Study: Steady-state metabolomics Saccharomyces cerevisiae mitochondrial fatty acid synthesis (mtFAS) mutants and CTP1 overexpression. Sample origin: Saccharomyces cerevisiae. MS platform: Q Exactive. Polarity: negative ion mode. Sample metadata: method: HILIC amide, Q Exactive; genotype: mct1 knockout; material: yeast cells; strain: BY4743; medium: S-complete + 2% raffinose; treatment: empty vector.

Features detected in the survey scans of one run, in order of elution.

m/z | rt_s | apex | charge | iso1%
174.079 | 171 | 4.1e6 | - | -
130.046 | 171 | 4.0e6 | - | -
181.052 | 171 | 3.9e6 | - | -
239.105 | 171 | 3.8e6 | - | -
132.021 | 171 | 3.8e6 | - | -
141.021 | 171 | 3.7e6 | - | -
190.074 | 171 | 3.5e6 | - | -
224.094 | 171 | 3.4e6 | - | -
134.895 | 171 | 1.8e7 | - | -
82.030 | 172 | 5.1e6 | - | -
227.105 | 174 | 4.2e6 | - | -
251.105 | 174 | 3.4e6 | - | -
116.026 | 174 | 1.6e7 | 1 | 6
92.026 | 174 | 1.4e7 | - | -
155.037 | 174 | 1.1e7 | - | -
196.063 | 174 | 9.5e6 | - | -
147.032 | 174 | 7.4e6 | - | -
158.047 | 174 | 7.4e6 | - | -
143.037 | 174 | 7.2e6 | - | -
211.074 | 174 | 7.1e6 | - | -
117.021 | 174 | 5.5e6 | - | -
82.030 | 174 | 5.4e6 | - | -
108.021 | 174 | 5.4e6 | - | -
200.058 | 174 | 5.0e6 | - | -
134.895 | 174 | 8.3e6 | - | -
134.048 | 175 | 1.8e7 | - | -
96.960 | 175 | 1.1e7 | - | -
133.052 | 176 | 1.7e7 | 1 | 8
146.036 | 176 | 1.5e7 | - | -
89.015 | 176 | 1.2e7 | 1 | 6
173.047 | 176 | 9.3e6 | 1 | 12
82.030 | 176 | 7.0e6 | - | -
106.045 | 176 | 4.9e6 | - | -
130.046 | 176 | 3.6e6 | - | -
225.090 | 177 | 1.4e7 | 1 | 13
237.089 | 177 | 9.8e6 | 1 | 12
169.052 | 177 | 8.7e6 | - | -
182.047 | 177 | 8.2e6 | - | -
252.100 | 177 | 7.6e6 | - | -
214.074 | 177 | 7.4e6 | - | -
120.021 | 177 | 7.0e6 | - | -
223.074 | 177 | 6.4e6 | - | -
187.074 | 177 | 4.6e6 | - | -
158.056 | 177 | 3.7e6 | - | -
195.068 | 177 | 3.5e6 | - | -
82.030 | 178 | 5.5e6 | - | -
117.021 | 178 | 4.3e6 | - | -
134.895 | 179 | 1.0e7 | - | -
159.031 | 179 | 6.0e6 | - | -
170.047 | 179 | 4.0e6 | - | -
136.892 | 179 | 3.3e6 | - | -
82.030 | 180 | 5.3e6 | - | -
90.010 | 181 | 1.8e7 | 1 | 4
117.021 | 181 | 3.9e6 | - | -
134.895 | 182 | 4.1e6 | - | -
85.004 | 182 | 5.0e6 | - | -
90.010 | 183 | 2.0e7 | - | -
172.063 | 183 | 1.6e7 | 1 | 10
146.036 | 183 | 1.3e7 | - | -
119.025 | 183 | 7.7e6 | - | -
196.063 | 183 | 7.1e6 | - | -
120.021 | 183 | 6.8e6 | - | -
82.030 | 183 | 6.5e6 | - | -
182.047 | 183 | 5.4e6 | - | -
141.021 | 183 | 4.4e6 | - | -
117.021 | 183 | 4.0e6 | - | -
223.074 | 183 | 3.9e6 | - | -
185.047 | 183 | 3.5e6 | - | -
134.036 | 184 | 2.0e7 | 1 | 7
92.026 | 184 | 1.6e7 | - | -
122.036 | 184 | 1.5e7 | 1 | 6
116.026 | 184 | 1.5e7 | 1 | 7
89.015 | 184 | 1.1e7 | - | -
107.025 | 184 | 1.0e7 | - | -
184.063 | 184 | 9.7e6 | - | -
155.037 | 184 | 9.3e6 | - | -
95.025 | 184 | 7.4e6 | - | -
147.032 | 184 | 6.8e6 | - | -
143.037 | 184 | 6.7e6 | - | -
159.031 | 184 | 6.6e6 | - | -
158.047 | 184 | 6.5e6 | - | -
170.047 | 184 | 5.1e6 | - | -
188.058 | 184 | 4.5e6 | - | -
81.046 | 184 | 4.4e6 | - | -
108.021 | 184 | 4.2e6 | - | -
134.060 | 184 | 3.8e6 | - | -
104.026 | 184 | 3.7e6 | - | -
132.021 | 184 | 3.6e6 | - | -
181.052 | 184 | 3.4e6 | - | -
82.030 | 185 | 5.1e6 | - | -
131.072 | 185 | 6.1e6 | - | -
130.046 | 186 | 3.7e6 | - | -
90.010 | 186 | 1.7e7 | - | -
92.026 | 186 | 1.4e7 | 1 | 6
116.026 | 186 | 1.4e7 | - | -
122.036 | 186 | 1.2e7 | - | -
146.036 | 186 | 1.2e7 | - | -
89.015 | 186 | 1.0e7 | - | -
155.037 | 186 | 7.7e6 | - | -
93.010 | 186 | 7.6e6 | - | -
147.032 | 186 | 6.1e6 | - | -
158.047 | 186 | 5.6e6 | - | -
159.031 | 186 | 5.4e6 | - | -
120.021 | 186 | 5.3e6 | - | -
182.047 | 186 | 5.3e6 | - | -
170.047 | 186 | 4.4e6 | - | -
134.895 | 186 | 3.7e6 | - | -
99.020 | 186 | 3.7e6 | - | -
117.021 | 186 | 3.7e6 | - | -
108.021 | 186 | 3.6e6 | - | -
264.100 | 186 | 3.3e6 | - | -
81.046 | 187 | 4.0e6 | - | -
116.051 | 189 | 3.7e6 | - | -
134.895 | 189 | 6.5e6 | - | -
134.051 | 189 | 4.0e6 | - | -
107.038 | 190 | 5.1e6 | - | -
82.030 | 190 | 7.6e6 | - | -
135.057 | 190 | 4.2e6 | - | -
82.030 | 192 | 6.2e6 | - | -
133.052 | 192 | 1.4e7 | - | -
81.046 | 192 | 4.8e6 | - | -
104.026 | 192 | 4.2e6 | - | -
108.021 | 192 | 4.1e6 | - | -
144.057 | 193 | 2.0e7 | 1 | 8
90.010 | 193 | 1.7e7 | - | -
116.026 | 193 | 1.7e7 | - | -
146.036 | 193 | 1.5e7 | - | -
89.015 | 193 | 1.3e7 | - | -
156.057 | 193 | 1.2e7 | - | -
150.068 | 193 | 1.2e7 | 1 | 7
162.068 | 193 | 9.7e6 | 1 | 9
119.025 | 193 | 9.1e6 | - | -
169.052 | 193 | 8.5e6 | 1 | 10
155.037 | 193 | 8.3e6 | - | -
189.078 | 193 | 8.3e6 | 1 | 11
149.047 | 193 | 8.1e6 | - | -
161.084 | 193 | 7.8e6 | - | -
143.037 | 193 | 7.1e6 | - | -
120.021 | 193 | 6.8e6 | - | -
82.030 | 193 | 6.7e6 | - | -
147.032 | 193 | 6.5e6 | - | -
159.031 | 193 | 6.2e6 | - | -
158.047 | 193 | 5.7e6 | - | -
174.079 | 193 | 4.9e6 | - | -
170.047 | 193 | 4.7e6 | - | -
117.021 | 193 | 4.3e6 | - | -
135.057 | 193 | 4.3e6 | - | -
239.105 | 193 | 4.1e6 | - | -
252.100 | 193 | 4.0e6 | - | -
195.068 | 193 | 4.0e6 | - | -
164.047 | 193 | 4.0e6 | - | -
199.063 | 193 | 3.9e6 | - | -
130.046 | 193 | 3.9e6 | - | -
224.094 | 193 | 3.9e6 | - | -
185.047 | 193 | 3.8e6 | - | -
135.068 | 193 | 3.4e6 | - | -
141.021 | 193 | 3.4e6 | - | -
134.051 | 193 | 8.7e6 | - | -
90.010 | 194 | 2.0e7 | - | -
141.021 | 194 | 4.2e6 | - | -
134.895 | 195 | 9.3e6 | - | -
170.997 | 195 | 7.0e6 | - | -
82.030 | 195 | 5.6e6 | - | -
396.008 | 195 | 7.0e6 | - | -
438.126 | 195 | 6.7e6 | - | -
506.325 | 195 | 4.6e6 | 1 | 29
339.088 | 195 | 8.5e6 | 1 | 14
87.009 | 195 | 7.0e6 | - | -
356.103 | 195 | 6.9e6 | 1 | 16
342.088 | 195 | 5.9e6 | 1 | 15
81.046 | 196 | 4.5e6 | - | -
138.068 | 197 | 4.0e6 | - | -
134.036 | 197 | 1.9e7 | 1 | 8
90.010 | 197 | 1.8e7 | 1 | 4
148.052 | 197 | 1.7e7 | - | -
124.052 | 197 | 1.7e7 | 1 | 7
163.063 | 197 | 1.5e7 | - | -
147.068 | 197 | 1.4e7 | - | -
116.026 | 197 | 1.4e7 | - | -
186.079 | 197 | 1.3e7 | - | -
92.026 | 197 | 1.3e7 | 1 | 7
198.079 | 197 | 1.3e7 | 1 | 13
122.036 | 197 | 1.3e7 | 1 | 5
146.036 | 197 | 1.3e7 | 1 | 8
136.052 | 197 | 1.2e7 | - | -
89.015 | 197 | 1.1e7 | 1 | 6
146.073 | 197 | 1.1e7 | - | -
175.063 | 197 | 1.1e7 | - | -
183.068 | 197 | 1.0e7 | 1 | 11
107.025 | 197 | 1.0e7 | - | -
173.083 | 197 | 9.5e6 | - | -
173.047 | 197 | 9.5e6 | - | -
184.063 | 197 | 9.0e6 | 1 | 9
225.090 | 197 | 8.9e6 | 1 | 15
210.079 | 197 | 8.7e6 | - | -
185.083 | 197 | 8.5e6 | - | -
187.063 | 197 | 8.4e6 | - | -
160.052 | 197 | 8.3e6 | - | -
155.037 | 197 | 8.2e6 | - | -
119.025 | 197 | 7.8e6 | - | -
